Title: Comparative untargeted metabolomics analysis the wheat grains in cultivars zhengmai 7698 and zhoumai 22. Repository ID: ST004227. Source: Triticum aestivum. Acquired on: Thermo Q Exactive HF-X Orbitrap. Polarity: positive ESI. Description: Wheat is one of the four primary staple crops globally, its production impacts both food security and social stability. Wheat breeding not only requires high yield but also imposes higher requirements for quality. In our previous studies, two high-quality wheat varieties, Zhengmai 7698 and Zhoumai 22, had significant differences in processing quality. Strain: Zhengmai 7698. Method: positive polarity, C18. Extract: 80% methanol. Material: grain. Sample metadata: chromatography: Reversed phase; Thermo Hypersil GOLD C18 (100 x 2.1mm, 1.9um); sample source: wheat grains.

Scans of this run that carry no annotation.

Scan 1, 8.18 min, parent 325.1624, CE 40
| m/z | rel. int. |
|---|---|
| 56.9655 | 85 |
| 64.9780 | 23 |
| 67.0549 | 7 |
| 69.0706 | 7 |
| 71.9524 | 14 |
| 72.9602 | 9 |
| 81.0701 | 12 |
| 95.0859 | 7 |
| 109.1010 | 7 |
| 110.9756 | 7 |
| 142.9386 | 18 |
| 215.7594 | 28 |
| 215.7859 | 30 |
| 256.9053 | 10 |
| 293.1783 | 136 |
| 293.2124 | 9 |
| 294.1826 | 6 |
| 300.9535 | 14 |
| 308.2665 | 13 |
| 311.1889 | 300 |
| 312.1932 | 20 |
| 325.1626 | 999 |

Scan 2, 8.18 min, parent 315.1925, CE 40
| m/z | rel. int. |
|---|---|
| 62.9821 | 5 |
| 64.9780 | 6 |
| 84.9602 | 10 |
| 90.9770 | 5 |
| 158.9290 | 7 |
| 215.1682 | 29 |
| 215.1942 | 26 |
| 232.9282 | 11 |
| 268.9998 | 5 |
| 282.9042 | 18 |
| 282.9946 | 9 |
| 283.0464 | 5 |
| 283.0786 | 6 |
| 285.0272 | 14 |
| 300.0601 | 5 |
| 300.9482 | 7 |
| 300.9816 | 7 |
| 301.0231 | 8 |
| 301.0589 | 57 |
| 302.0597 | 7 |
| 315.1911 | 999 |

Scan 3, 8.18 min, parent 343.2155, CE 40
| m/z | rel. int. |
|---|---|
| 56.9655 | 223 |
| 71.9522 | 41 |
| 84.9599 | 28 |
| 90.9771 | 29 |
| 109.0649 | 36 |
| 181.0496 | 81 |
| 214.8059 | 192 |
| 240.2325 | 53 |
| 284.2662 | 25 |
| 293.1786 | 380 |
| 294.1825 | 42 |
| 300.9477 | 37 |
| 311.1893 | 999 |
| 312.1926 | 80 |
| 325.2063 | 69 |
| 329.1996 | 494 |
| 330.2024 | 48 |

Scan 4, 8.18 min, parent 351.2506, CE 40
| m/z | rel. int. |
|---|---|
| 56.9654 | 144 |
| 76.0199 | 30 |
| 81.0704 | 46 |
| 84.9600 | 39 |
| 90.9771 | 999 |
| 107.0858 | 34 |
| 110.9252 | 30 |
| 110.9756 | 56 |
| 128.9860 | 41 |
| 218.8697 | 95 |
| 220.9350 | 167 |
| 232.9279 | 56 |
| 282.9053 | 509 |
| 300.9159 | 89 |
| 300.9554 | 102 |
| 319.1929 | 524 |
| 319.2253 | 738 |
| 320.2281 | 112 |
| 322.9145 | 57 |
| 333.2396 | 204 |
| 337.2039 | 722 |
| 351.2505 | 740 |

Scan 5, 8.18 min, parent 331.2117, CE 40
| m/z | rel. int. |
|---|---|
| 62.9826 | 29 |
| 64.9781 | 209 |
| 121.0142 | 29 |
| 135.0296 | 120 |
| 137.0090 | 46 |
| 151.0242 | 291 |
| 153.0037 | 63 |
| 153.0399 | 253 |
| 167.0190 | 243 |
| 169.0349 | 358 |
| 171.0147 | 48 |
| 185.0296 | 338 |
| 194.9359 | 69 |
| 217.1093 | 45 |
| 233.1038 | 31 |
| 235.1182 | 374 |
| 251.1141 | 47 |
| 262.9215 | 100 |
| 299.1848 | 153 |
| 300.9570 | 37 |
| 317.1963 | 999 |
| 318.1992 | 109 |

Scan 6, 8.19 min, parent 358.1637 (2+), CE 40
| m/z | rel. int. |
|---|---|
| 67.0549 | 63 |
| 79.0549 | 44 |
| 81.0704 | 61 |
| 90.9770 | 38 |
| 93.0703 | 52 |
| 95.0861 | 57 |
| 97.0291 | 40 |
| 98.9757 | 61 |
| 131.0016 | 163 |
| 147.0307 | 82 |
| 149.0122 | 105 |
| 156.0368 | 40 |
| 158.9960 | 50 |
| 191.0233 | 36 |
| 228.0575 | 35 |
| 277.1376 | 177 |
| 277.6402 | 42 |
| 293.0549 | 93 |
| 300.9659 | 55 |
| 311.0637 | 34 |
| 317.1792 | 55 |
| 358.1639 | 999 |

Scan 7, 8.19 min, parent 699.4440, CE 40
| m/z | rel. int. |
|---|---|
| 185.0421 | 45 |
| 259.0799 | 20 |
| 300.9434 | 28 |
| 300.9841 | 36 |
| 347.0942 | 56 |
| 375.2487 | 29 |
| 421.1322 | 23 |
| 537.3035 | 999 |
| 537.4009 | 21 |
| 538.3063 | 130 |

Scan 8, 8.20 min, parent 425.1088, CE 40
| m/z | rel. int. |
|---|---|
| 69.0705 | 7 |
| 81.0704 | 8 |
| 84.0812 | 7 |
| 90.9771 | 231 |
| 95.0858 | 8 |
| 220.9346 | 117 |
| 288.9219 | 177 |
| 289.1749 | 20 |
| 289.9246 | 7 |
| 300.9501 | 19 |
| 365.1944 | 11 |
| 425.1090 | 999 |

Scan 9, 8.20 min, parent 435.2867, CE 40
| m/z | rel. int. |
|---|---|
| 81.0704 | 57 |
| 90.9772 | 108 |
| 127.9601 | 64 |
| 184.0742 | 119 |
| 300.9839 | 97 |
| 395.0142 | 63 |
| 435.2868 | 999 |

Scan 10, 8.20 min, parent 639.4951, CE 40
| m/z | rel. int. |
|---|---|
| 67.0548 | 28 |
| 71.0562 | 30 |
| 300.9342 | 45 |
| 300.9765 | 215 |
| 447.4921 | 31 |
| 590.6910 | 29 |
| 639.4964 | 999 |

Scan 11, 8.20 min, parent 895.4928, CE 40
| m/z | rel. int. |
|---|---|
| 105.1355 | 23 |
| 124.9374 | 47 |
| 176.9940 | 27 |
| 184.0730 | 35 |
| 213.7624 | 476 |
| 239.9650 | 30 |
| 268.9812 | 60 |
| 286.9904 | 999 |
| 300.9668 | 129 |
| 305.0037 | 51 |
| 306.8959 | 28 |
| 324.7183 | 28 |
| 461.2030 | 41 |
| 817.9642 | 27 |
| 895.4915 | 500 |

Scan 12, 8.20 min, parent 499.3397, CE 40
| m/z | rel. int. |
|---|---|
| 90.9771 | 895 |
| 157.0646 | 24 |
| 158.9641 | 399 |
| 213.7768 | 83 |
| 213.8101 | 23 |
| 226.9260 | 33 |
| 226.9516 | 999 |
| 227.9565 | 32 |
| 294.9407 | 25 |
| 300.9605 | 41 |
| 304.0663 | 21 |
| 338.7565 | 23 |
| 362.9259 | 26 |
| 481.3207 | 31 |
| 483.0410 | 22 |
| 499.3415 | 715 |

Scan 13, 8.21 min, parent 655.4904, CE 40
| m/z | rel. int. |
|---|---|
| 51.9939 | 15 |
| 214.1900 | 22 |
| 214.2116 | 262 |
| 300.9602 | 68 |
| 319.2249 | 18 |
| 461.7954 | 18 |
| 655.4921 | 999 |

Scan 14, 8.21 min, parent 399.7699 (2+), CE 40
| m/z | rel. int. |
|---|---|
| 56.9656 | 264 |
| 71.0736 | 95 |
| 86.0970 | 540 |
| 124.9998 | 214 |
| 149.0236 | 168 |
| 150.0268 | 98 |
| 163.0154 | 227 |
| 214.5928 | 217 |
| 221.5950 | 108 |
| 313.2040 | 171 |
| 319.1939 | 127 |
| 321.2097 | 654 |
| 322.2133 | 117 |
| 331.2205 | 149 |
| 337.2057 | 103 |
| 339.2207 | 999 |
| 340.2239 | 198 |
| 353.1976 | 102 |
| 353.2372 | 97 |
| 381.3145 | 103 |
| 478.3288 | 918 |
| 479.3330 | 285 |

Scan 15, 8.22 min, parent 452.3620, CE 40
| m/z | rel. int. |
|---|---|
| 64.9780 | 11 |
| 90.9767 | 6 |
| 95.0854 | 7 |
| 136.9319 | 6 |
| 154.9426 | 7 |
| 186.0659 | 19 |
| 300.9747 | 6 |
| 317.2078 | 63 |
| 322.2721 | 6 |
| 452.3637 | 999 |

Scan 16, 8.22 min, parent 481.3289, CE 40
| m/z | rel. int. |
|---|---|
| 64.9780 | 23 |
| 77.9746 | 12 |
| 90.9770 | 21 |
| 184.8461 | 15 |
| 282.9056 | 19 |
| 300.9651 | 44 |
| 350.8904 | 20 |
| 369.1137 | 14 |
| 449.3398 | 203 |
| 467.3474 | 18 |
| 481.3351 | 999 |

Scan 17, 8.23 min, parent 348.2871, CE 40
| m/z | rel. int. |
|---|---|
| 300.9634 | 21 |
| 348.2871 | 999 |

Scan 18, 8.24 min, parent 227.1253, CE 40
| m/z | rel. int. |
|---|---|
| 90.9770 | 999 |
| 158.9641 | 198 |
| 213.9959 | 34 |
| 227.1228 | 142 |

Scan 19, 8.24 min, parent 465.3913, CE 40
| m/z | rel. int. |
|---|---|
| 64.9779 | 26 |
| 90.9772 | 18 |
| 104.1075 | 17 |
| 184.0734 | 16 |
| 193.7754 | 16 |
| 194.1405 | 15 |
| 197.0513 | 16 |
| 233.1801 | 16 |
| 300.9472 | 44 |
| 420.3377 | 16 |
| 433.3443 | 17 |
| 465.3917 | 999 |

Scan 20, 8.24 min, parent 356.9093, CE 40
| m/z | rel. int. |
|---|---|
| 56.9656 | 33 |
| 69.0704 | 32 |
| 73.0474 | 177 |
| 75.0443 | 23 |
| 81.0701 | 26 |
| 90.9771 | 999 |
| 91.0580 | 161 |
| 95.0856 | 30 |
| 215.1173 | 67 |
| 215.1506 | 31 |
| 220.9346 | 536 |
| 270.9767 | 57 |
| 285.0098 | 25 |
| 287.0064 | 98 |
| 288.9221 | 622 |
| 289.1761 | 77 |
| 300.9697 | 24 |
| 307.1945 | 46 |
| 311.1880 | 33 |
| 320.2563 | 28 |
| 325.2045 | 134 |
| 343.2149 | 87 |

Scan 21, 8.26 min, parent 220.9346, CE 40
| m/z | rel. int. |
|---|---|
| 58.0659 | 412 |
| 74.0607 | 25 |
| 90.9771 | 999 |
| 96.0814 | 27 |
| 138.0915 | 23 |
| 148.0756 | 29 |
| 160.0757 | 27 |

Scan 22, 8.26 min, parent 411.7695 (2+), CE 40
| m/z | rel. int. |
|---|---|
| 67.0548 | 85 |
| 71.0737 | 145 |
| 81.0704 | 87 |
| 86.0970 | 706 |
| 95.0857 | 89 |
| 124.9999 | 279 |
| 163.0157 | 308 |
| 184.0738 | 90 |
| 217.8606 | 139 |
| 319.1944 | 999 |
| 320.1981 | 182 |
| 321.2103 | 543 |
| 337.2050 | 672 |
| 338.2072 | 112 |
| 339.2208 | 820 |
| 340.2244 | 137 |
| 343.2224 | 307 |
| 344.2258 | 103 |
| 502.3286 | 645 |
| 503.3333 | 159 |
| 504.3447 | 649 |
| 505.3477 | 160 |

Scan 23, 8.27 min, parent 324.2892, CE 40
| m/z | rel. int. |
|---|---|
| 55.0549 | 148 |
| 57.0706 | 280 |
| 62.0607 | 186 |
| 64.9782 | 179 |
| 67.0548 | 341 |
| 69.0705 | 205 |
| 71.0861 | 205 |
| 79.0548 | 130 |
| 81.0705 | 582 |
| 93.0702 | 200 |
| 95.0860 | 458 |
| 109.1013 | 203 |
| 121.1013 | 135 |
| 123.1166 | 157 |
| 133.1011 | 140 |
| 141.1274 | 140 |
| 142.9389 | 151 |
| 289.2530 | 110 |
| 293.1781 | 188 |
| 307.2633 | 980 |
| 311.1903 | 235 |
| 324.2876 | 999 |

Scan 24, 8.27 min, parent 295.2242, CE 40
| m/z | rel. int. |
|---|---|
| 55.0549 | 23 |
| 67.0549 | 17 |
| 69.0703 | 24 |
| 81.0704 | 25 |
| 84.9602 | 22 |
| 90.9771 | 779 |
| 93.0705 | 24 |
| 95.0857 | 39 |
| 119.0861 | 17 |
| 148.1116 | 19 |
| 158.9641 | 420 |
| 169.1227 | 16 |
| 174.9003 | 18 |
| 192.9120 | 17 |
| 226.9515 | 176 |
| 295.2241 | 999 |

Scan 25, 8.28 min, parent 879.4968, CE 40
| m/z | rel. int. |
|---|---|
| 124.9376 | 64 |
| 142.9477 | 22 |
| 184.0740 | 41 |
| 216.1885 | 96 |
| 268.9800 | 54 |
| 283.0179 | 63 |
| 286.9903 | 999 |
| 300.9576 | 29 |
| 305.0001 | 49 |
| 437.2038 | 24 |
| 461.2045 | 56 |
| 879.4950 | 409 |

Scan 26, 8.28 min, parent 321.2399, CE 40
| m/z | rel. int. |
|---|---|
| 51.0073 | 5 |
| 215.0323 | 67 |
| 300.9657 | 21 |
| 303.2252 | 16 |
| 321.2376 | 999 |

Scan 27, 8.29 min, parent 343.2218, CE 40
| m/z | rel. int. |
|---|---|
| 181.0502 | 6 |
| 300.9560 | 6 |
| 311.1902 | 5 |
| 343.2215 | 999 |

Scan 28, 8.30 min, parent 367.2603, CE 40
| m/z | rel. int. |
|---|---|
| 56.9655 | 163 |
| 81.0703 | 42 |
| 95.0860 | 32 |
| 110.9759 | 33 |
| 199.0652 | 30 |
| 213.0807 | 55 |
| 216.0547 | 76 |
| 216.0816 | 57 |
| 221.0856 | 33 |
| 239.0954 | 101 |
| 241.1111 | 90 |
| 253.1117 | 89 |
| 269.1060 | 64 |
| 271.1215 | 29 |
| 305.1794 | 34 |
| 309.2793 | 65 |
| 321.2276 | 39 |
| 335.1896 | 690 |
| 336.1919 | 95 |
| 353.2000 | 999 |
| 354.2022 | 135 |
| 367.2616 | 931 |

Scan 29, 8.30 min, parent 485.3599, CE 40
| m/z | rel. int. |
|---|---|
| 53.8995 | 33 |
| 53.9024 | 28 |
| 53.9271 | 33 |
| 53.9298 | 26 |
| 64.9776 | 14 |
| 90.9769 | 15 |
| 92.0182 | 13 |
| 213.9707 | 130 |
| 213.9971 | 101 |
| 300.9388 | 29 |
| 300.9814 | 43 |
| 304.0067 | 15 |
| 369.2519 | 14 |
| 453.3695 | 21 |
| 468.1049 | 14 |
| 485.3640 | 999 |

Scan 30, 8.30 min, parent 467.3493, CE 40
| m/z | rel. int. |
|---|---|
| 51.9219 | 59 |
| 51.9262 | 64 |
| 56.9658 | 51 |
| 64.9781 | 319 |
| 194.9362 | 140 |
| 213.9410 | 75 |
| 213.9759 | 237 |
| 213.9830 | 237 |
| 214.0153 | 79 |
| 262.9233 | 260 |
| 300.9498 | 73 |
| 330.9085 | 87 |
| 331.2218 | 56 |
| 341.2086 | 79 |
| 393.1629 | 49 |
| 421.1601 | 109 |
| 435.2867 | 128 |
| 435.3510 | 138 |
| 439.1690 | 424 |
| 440.1683 | 61 |
| 453.3637 | 65 |
| 467.3447 | 999 |

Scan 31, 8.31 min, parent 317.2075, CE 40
| m/z | rel. int. |
|---|---|
| 56.9654 | 22 |
| 62.9825 | 30 |
| 78.9640 | 12 |
| 84.9604 | 12 |
| 90.9774 | 15 |
| 110.9758 | 18 |
| 119.0868 | 14 |
| 128.9859 | 16 |
| 131.0018 | 11 |
| 173.1338 | 12 |
| 180.8128 | 11 |
| 194.1160 | 21 |
| 197.8361 | 12 |
| 208.1307 | 67 |
| 215.7719 | 18 |
| 218.1523 | 13 |
| 240.2199 | 12 |
| 246.1836 | 21 |
| 299.2014 | 14 |
| 300.9661 | 20 |
| 317.2076 | 999 |

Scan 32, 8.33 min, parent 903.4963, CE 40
| m/z | rel. int. |
|---|---|
| 124.9376 | 60 |
| 142.9486 | 39 |
| 268.9799 | 51 |
| 286.9904 | 999 |
| 287.9941 | 20 |
| 300.9472 | 78 |
| 300.9893 | 34 |
| 305.0009 | 47 |
| 461.2047 | 64 |
| 709.7665 | 37 |
| 903.4943 | 375 |

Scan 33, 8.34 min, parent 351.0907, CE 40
| m/z | rel. int. |
|---|---|
| 56.9655 | 143 |
| 81.0703 | 29 |
| 84.9600 | 47 |
| 90.9772 | 633 |
| 95.0857 | 27 |
| 110.9758 | 51 |
| 128.9852 | 25 |
| 217.0044 | 107 |
| 217.0311 | 86 |
| 218.8696 | 36 |
| 220.8854 | 28 |
| 220.9354 | 101 |
| 232.9296 | 32 |
| 255.1913 | 27 |
| 282.9057 | 311 |
| 300.9146 | 70 |
| 300.9702 | 39 |
| 319.1934 | 999 |
| 322.9156 | 49 |
| 322.9533 | 26 |
| 337.2044 | 800 |
| 351.0909 | 883 |

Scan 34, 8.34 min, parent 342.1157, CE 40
| m/z | rel. int. |
|---|---|
| 57.0708 | 6 |
| 90.9772 | 29 |
| 101.9244 | 6 |
| 181.0506 | 17 |
| 213.7848 | 56 |
| 213.8110 | 44 |
| 256.8803 | 6 |
| 274.2136 | 11 |
| 283.2645 | 9 |
| 288.9360 | 5 |
| 297.7735 | 6 |
| 300.9806 | 20 |
| 309.7475 | 5 |
| 310.1701 | 9 |
| 342.1161 | 999 |

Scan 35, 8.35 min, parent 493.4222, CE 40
| m/z | rel. int. |
|---|---|
| 90.9771 | 289 |
| 104.1074 | 22 |
| 124.9997 | 11 |
| 184.0737 | 23 |
| 185.0769 | 19 |
| 204.9018 | 10 |
| 215.7929 | 107 |
| 220.9347 | 152 |
| 226.9523 | 18 |
| 288.9217 | 369 |
| 289.9253 | 19 |
| 300.9393 | 15 |
| 300.9749 | 19 |
| 356.9108 | 17 |
| 357.1519 | 19 |
| 476.3012 | 12 |
| 493.4230 | 999 |

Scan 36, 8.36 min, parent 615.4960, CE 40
| m/z | rel. int. |
|---|---|
| 57.8928 | 18 |
| 81.0701 | 31 |
| 117.1457 | 19 |
| 125.1242 | 22 |
| 125.9318 | 18 |
| 206.1581 | 18 |
| 277.2102 | 18 |
| 300.9490 | 30 |
| 300.9821 | 25 |
| 319.1474 | 22 |
| 343.2213 | 60 |
| 353.2018 | 20 |
| 364.4340 | 19 |
| 417.2241 | 37 |
| 615.4932 | 999 |

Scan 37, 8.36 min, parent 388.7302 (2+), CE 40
| m/z | rel. int. |
|---|---|
| 73.0475 | 303 |
| 91.0574 | 300 |
| 105.0699 | 292 |
| 106.0731 | 253 |
| 136.9305 | 461 |
| 154.9417 | 556 |
| 172.9527 | 172 |
| 192.9572 | 162 |
| 197.9839 | 271 |
| 210.9673 | 339 |
| 214.0722 | 999 |
| 228.9788 | 234 |
| 287.0048 | 170 |
| 300.9541 | 262 |
| 317.1784 | 263 |
| 356.0700 | 383 |
| 357.0665 | 447 |
| 453.1719 | 712 |
| 454.1779 | 168 |
| 455.1874 | 356 |
| 471.1813 | 494 |
| 473.1968 | 535 |

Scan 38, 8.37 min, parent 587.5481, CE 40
| m/z | rel. int. |
|---|---|
| 69.0932 | 15 |
| 90.9767 | 17 |
| 198.9748 | 19 |
| 217.0995 | 125 |
| 277.0969 | 16 |
| 287.8658 | 16 |
| 300.9740 | 27 |
| 337.2031 | 16 |
| 587.5475 | 999 |

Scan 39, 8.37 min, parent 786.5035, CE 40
| m/z | rel. int. |
|---|---|
| 60.0815 | 42 |
| 86.0969 | 205 |
| 87.1002 | 43 |
| 98.9845 | 23 |
| 124.9376 | 33 |
| 124.9999 | 192 |
| 184.0732 | 999 |
| 185.0769 | 229 |
| 186.0778 | 94 |
| 461.2038 | 34 |
| 463.2193 | 33 |

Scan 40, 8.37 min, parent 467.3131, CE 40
| m/z | rel. int. |
|---|---|
| 51.9215 | 18 |
| 51.9246 | 30 |
| 64.9781 | 71 |
| 86.0963 | 27 |
| 90.9769 | 8 |
| 124.9992 | 26 |
| 177.0217 | 8 |
| 184.0734 | 188 |
| 194.9347 | 30 |
| 214.2312 | 120 |
| 262.9220 | 68 |
| 300.9462 | 15 |
| 300.9849 | 14 |
| 310.1798 | 8 |
| 330.9073 | 17 |
| 331.2220 | 9 |
| 341.2048 | 11 |
| 435.2869 | 18 |
| 435.3454 | 34 |
| 439.1610 | 20 |
| 453.3538 | 10 |
| 467.3080 | 999 |

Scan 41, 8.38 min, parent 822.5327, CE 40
| m/z | rel. int. |
|---|---|
| 86.0968 | 317 |
| 162.9561 | 340 |
| 213.8959 | 999 |
| 223.7642 | 59 |
| 300.9703 | 250 |
| 763.4758 | 303 |
| 764.4734 | 92 |
| 822.5342 | 240 |

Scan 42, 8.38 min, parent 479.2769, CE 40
| m/z | rel. int. |
|---|---|
| 86.0970 | 110 |
| 90.9772 | 32 |
| 98.9839 | 27 |
| 121.9445 | 22 |
| 124.9995 | 54 |
| 163.0161 | 39 |
| 184.0740 | 65 |
| 188.0453 | 67 |
| 189.0537 | 23 |
| 213.9890 | 196 |
| 214.0154 | 114 |
| 300.9637 | 88 |
| 343.1732 | 27 |
| 343.2218 | 999 |
| 344.2263 | 114 |
| 411.2074 | 76 |
| 419.2535 | 36 |
| 447.2499 | 328 |
| 448.2560 | 41 |
| 456.2204 | 46 |
| 461.2655 | 35 |
| 462.2712 | 33 |

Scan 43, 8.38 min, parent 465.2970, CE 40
| m/z | rel. int. |
|---|---|
| 64.9777 | 129 |
| 67.8874 | 133 |
| 84.9962 | 136 |
| 86.0970 | 192 |
| 90.9769 | 162 |
| 108.9891 | 162 |
| 213.9470 | 231 |
| 213.9829 | 999 |
| 214.0193 | 261 |
| 214.0534 | 159 |
| 300.9519 | 199 |
| 300.9870 | 277 |
| 447.2843 | 259 |

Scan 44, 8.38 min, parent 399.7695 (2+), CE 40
| m/z | rel. int. |
|---|---|
| 56.9655 | 192 |
| 71.0734 | 64 |
| 71.0860 | 52 |
| 86.0969 | 485 |
| 95.0857 | 60 |
| 125.0000 | 187 |
| 163.0154 | 198 |
| 184.0739 | 70 |
| 216.1413 | 155 |
| 216.1679 | 57 |
| 313.2039 | 121 |
| 319.1946 | 139 |
| 320.1955 | 90 |
| 321.2100 | 633 |
| 322.2130 | 102 |
| 337.2046 | 108 |
| 339.2206 | 999 |
| 340.2235 | 178 |
| 353.2363 | 87 |
| 419.2555 | 68 |
| 478.3288 | 838 |
| 479.3318 | 271 |

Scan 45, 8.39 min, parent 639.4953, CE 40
| m/z | rel. int. |
|---|---|
| 71.0522 | 31 |
| 107.0070 | 27 |
| 286.9908 | 60 |
| 300.9560 | 246 |
| 621.4179 | 32 |
| 639.4979 | 999 |

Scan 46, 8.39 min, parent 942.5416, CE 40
| m/z | rel. int. |
|---|---|
| 86.0970 | 327 |
| 181.1336 | 286 |
| 300.9219 | 319 |
| 300.9772 | 999 |
| 527.5517 | 307 |
| 701.4656 | 309 |
| 711.1376 | 306 |
| 747.4879 | 361 |
| 806.5684 | 773 |

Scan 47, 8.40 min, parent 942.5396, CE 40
| m/z | rel. int. |
|---|---|
| 72.0846 | 183 |
| 78.9851 | 207 |
| 97.8801 | 189 |
| 146.9821 | 329 |
| 300.9772 | 999 |
| 320.9677 | 204 |
| 329.1362 | 187 |
| 555.0883 | 210 |
| 710.2870 | 280 |
| 806.5627 | 661 |
| 807.5789 | 217 |

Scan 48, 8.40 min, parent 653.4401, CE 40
| m/z | rel. int. |
|---|---|
| 91.0548 | 49 |
| 117.0704 | 20 |
| 119.0857 | 999 |
| 120.0894 | 32 |
| 214.9964 | 170 |
| 300.9752 | 35 |

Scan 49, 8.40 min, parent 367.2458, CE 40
| m/z | rel. int. |
|---|---|
| 51.9718 | 28 |
| 56.0348 | 36 |
| 56.9653 | 141 |
| 90.9767 | 101 |
| 192.2056 | 32 |
| 213.0798 | 152 |
| 214.9527 | 45 |
| 214.9876 | 192 |
| 215.0247 | 57 |
| 217.0756 | 40 |
| 220.9348 | 48 |
| 229.0755 | 69 |
| 231.0897 | 46 |
| 241.0750 | 75 |
| 241.1096 | 63 |
| 300.9807 | 41 |
| 335.1897 | 999 |
| 336.1900 | 154 |
| 353.1993 | 975 |
| 354.2005 | 88 |

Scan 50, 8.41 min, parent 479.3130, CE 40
| m/z | rel. int. |
|---|---|
| 57.0705 | 15 |
| 86.0969 | 101 |
| 87.1000 | 35 |
| 90.9771 | 24 |
| 95.0856 | 18 |
| 124.9372 | 15 |
| 124.9993 | 35 |
| 163.0155 | 36 |
| 184.0738 | 22 |
| 188.0451 | 16 |
| 213.7519 | 96 |
| 213.7781 | 134 |
| 223.0643 | 23 |
| 225.0433 | 24 |
| 299.0610 | 23 |
| 300.9596 | 53 |
| 343.1737 | 21 |
| 343.2215 | 410 |
| 344.2234 | 38 |
| 447.2475 | 83 |
| 456.2191 | 41 |
| 479.3156 | 999 |

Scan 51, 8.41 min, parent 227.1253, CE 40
| m/z | rel. int. |
|---|---|
| 90.9770 | 999 |
| 158.9642 | 181 |
| 213.9085 | 30 |
| 227.1239 | 140 |

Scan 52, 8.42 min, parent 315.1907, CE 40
| m/z | rel. int. |
|---|---|
| 62.9821 | 12 |
| 73.0470 | 33 |
| 158.9275 | 17 |
| 215.1205 | 51 |
| 215.1468 | 57 |
| 232.9271 | 33 |
| 250.9376 | 12 |
| 267.0182 | 13 |
| 268.9999 | 59 |
| 282.9050 | 41 |
| 282.9916 | 24 |
| 283.0487 | 34 |
| 284.0455 | 12 |
| 285.0295 | 102 |
| 286.0289 | 11 |
| 297.0468 | 13 |
| 299.0439 | 23 |
| 300.9666 | 28 |
| 301.0197 | 15 |
| 301.0594 | 382 |
| 302.0597 | 44 |
| 315.1890 | 999 |

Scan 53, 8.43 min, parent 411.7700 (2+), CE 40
| m/z | rel. int. |
|---|---|
| 71.0737 | 97 |
| 81.0704 | 63 |
| 86.0970 | 708 |
| 95.0861 | 80 |
| 124.9999 | 237 |
| 163.0155 | 248 |
| 180.9574 | 61 |
| 184.0728 | 81 |
| 319.1945 | 999 |
| 320.1983 | 171 |
| 321.2100 | 503 |
| 322.2133 | 65 |
| 337.2050 | 713 |
| 338.2084 | 139 |
| 339.2206 | 743 |
| 340.2249 | 122 |
| 343.2223 | 116 |
| 351.2184 | 64 |
| 502.3286 | 651 |
| 503.3323 | 197 |
| 504.3448 | 676 |
| 505.3479 | 149 |

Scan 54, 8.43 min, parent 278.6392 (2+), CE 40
| m/z | rel. int. |
|---|---|
| 67.0549 | 251 |
| 80.9484 | 492 |
| 81.0704 | 353 |
| 84.9603 | 346 |
| 86.0969 | 302 |
| 95.0860 | 298 |
| 104.1074 | 193 |
| 125.0000 | 212 |
| 129.5244 | 356 |
| 148.5320 | 183 |
| 149.0233 | 634 |
| 157.5375 | 206 |
| 158.9278 | 412 |
| 184.0736 | 355 |
| 201.0465 | 516 |
| 216.4177 | 188 |
| 219.0571 | 544 |
| 232.9284 | 751 |
| 240.0998 | 571 |
| 250.9389 | 384 |
| 278.6393 | 999 |
| 317.1788 | 670 |

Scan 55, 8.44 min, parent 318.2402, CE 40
| m/z | rel. int. |
|---|---|
| 56.9654 | 18 |
| 60.0451 | 13 |
| 64.9778 | 6 |
| 68.0004 | 6 |
| 88.0764 | 8 |
| 90.9769 | 9 |
| 110.9753 | 10 |
| 138.0837 | 7 |
| 256.2648 | 7 |
| 300.9419 | 16 |
| 300.9823 | 18 |
| 301.2135 | 8 |
| 318.2408 | 999 |

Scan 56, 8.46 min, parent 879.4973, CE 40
| m/z | rel. int. |
|---|---|
| 124.9377 | 58 |
| 142.9479 | 31 |
| 268.9797 | 49 |
| 283.0174 | 30 |
| 286.9904 | 999 |
| 305.0007 | 41 |
| 437.2043 | 30 |
| 461.2047 | 60 |
| 879.4969 | 422 |

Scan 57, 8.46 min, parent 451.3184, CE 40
| m/z | rel. int. |
|---|---|
| 64.9782 | 20 |
| 90.9772 | 30 |
| 141.9117 | 16 |
| 214.0305 | 18 |
| 214.0673 | 27 |
| 214.1071 | 113 |
| 214.1416 | 29 |
| 300.9766 | 32 |
| 301.0451 | 19 |
| 314.8465 | 20 |
| 315.1910 | 115 |
| 316.1987 | 23 |
| 437.1312 | 34 |
| 451.3196 | 999 |

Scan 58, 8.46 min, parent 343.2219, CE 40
| m/z | rel. int. |
|---|---|
| 90.9769 | 21 |
| 139.0028 | 7 |
| 150.9574 | 7 |
| 157.0136 | 9 |
| 181.0499 | 27 |
| 240.2329 | 25 |
| 275.2159 | 13 |
| 288.0587 | 7 |
| 300.9532 | 19 |
| 311.1874 | 10 |
| 316.3067 | 6 |
| 329.2005 | 8 |
| 343.2213 | 999 |

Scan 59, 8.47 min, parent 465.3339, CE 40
| m/z | rel. int. |
|---|---|
| 64.9781 | 130 |
| 69.0706 | 86 |
| 73.0474 | 187 |
| 119.9889 | 76 |
| 158.9278 | 121 |
| 183.8412 | 105 |
| 215.1801 | 999 |
| 223.0634 | 132 |
| 225.0417 | 181 |
| 225.0636 | 134 |
| 226.0434 | 103 |
| 227.0414 | 135 |
| 232.9302 | 100 |
| 288.0845 | 93 |
| 300.9607 | 319 |
| 301.0595 | 296 |
| 356.7824 | 87 |
| 357.0669 | 105 |

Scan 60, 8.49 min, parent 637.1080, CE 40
| m/z | rel. int. |
|---|---|
| 103.0172 | 21 |
| 104.1070 | 41 |
| 144.8113 | 23 |
| 184.0739 | 30 |
| 279.7747 | 26 |
| 300.9551 | 80 |
| 321.2530 | 40 |
| 335.1960 | 30 |
| 581.4297 | 34 |
| 637.1086 | 999 |

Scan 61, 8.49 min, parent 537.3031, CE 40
| m/z | rel. int. |
|---|---|
| 59.6978 | 24 |
| 59.7017 | 21 |
| 217.8677 | 15 |
| 537.3029 | 999 |

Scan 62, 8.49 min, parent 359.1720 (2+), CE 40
| m/z | rel. int. |
|---|---|
| 67.0549 | 40 |
| 70.0659 | 28 |
| 73.0290 | 33 |
| 81.0705 | 43 |
| 88.0762 | 51 |
| 95.0861 | 35 |
| 97.0289 | 41 |
| 98.9757 | 50 |
| 106.0866 | 33 |
| 112.9916 | 29 |
| 131.0017 | 136 |
| 147.0308 | 198 |
| 149.0121 | 82 |
| 156.0361 | 137 |
| 158.9965 | 60 |
| 228.0571 | 72 |
| 278.1457 | 149 |
| 278.6475 | 34 |
| 293.0541 | 52 |
| 319.1945 | 32 |
| 341.3598 | 31 |
| 359.1720 | 999 |

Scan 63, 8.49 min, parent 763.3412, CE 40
| m/z | rel. int. |
|---|---|
| 86.0969 | 224 |
| 87.1004 | 49 |
| 98.9757 | 94 |
| 110.9760 | 35 |
| 124.9377 | 32 |
| 124.9999 | 204 |
| 131.0016 | 64 |
| 158.9968 | 50 |
| 170.9960 | 75 |
| 184.0734 | 999 |
| 185.0769 | 279 |
| 186.0780 | 154 |
| 216.9482 | 116 |
| 261.0278 | 42 |
| 293.0554 | 67 |
| 319.1937 | 37 |
| 321.0504 | 129 |
| 437.0950 | 38 |
| 455.1057 | 55 |
| 457.2301 | 39 |
| 459.2460 | 36 |
| 717.3324 | 50 |
